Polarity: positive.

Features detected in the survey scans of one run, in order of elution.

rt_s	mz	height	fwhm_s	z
3	281.049	8.1e0	5	-
4	130.012	1.2e1	14	-
4	139.965	1.5e1	3	-
6	113.967	5.9e1	9	-
6	117.938	1.8e1	2	-
7	142.965	1.4e1	7	-
7	156.965	8.1e0	2	-
8	114.973	1.7e1	3	-
9	143.963	1.9e1	7	-
10	186.957	2.4e1	5	-
12	158.005	2.1e1	5	-
12	117.938	1.8e1	4	-
13	149.959	9.1e0	6	-
15	117.942	2.8e1	9	-
15	143.961	2.1e1	5	-
15	142.964	1.7e1	4	-
16	107.960	9.1e0	3	-
17	130.017	8.5e0	4	-
19	118.944	1.3e1	6	-
20	158.004	2.2e1	5	-
20	182.968	1.4e1	4	-
21	186.958	2.6e1	10	-
21	258.880	1.2e1	8	-
21	281.043	9.1e0	12	-
23	139.966	1.9e1	14	-
24	195.909	8.8e0	5	-
25	130.969	3.6e1	5	-
25	130.010	1.3e1	3	-
26	135.952	1.4e1	6	-
26	106.999	9.1e0	4	-
28	142.963	1.9e1	6	-
28	130.972	5.0e1	5	-
29	107.959	1.4e1	7	-
29	139.969	1.3e1	5	-
29	246.860	1.0e1	3	-
29	184.979	8.1e0	3	-
30	158.006	2.5e1	5	-
30	102.021	1.2e1	16	-
33	143.963	2.6e1	11	-
33	139.966	1.2e1	6	-
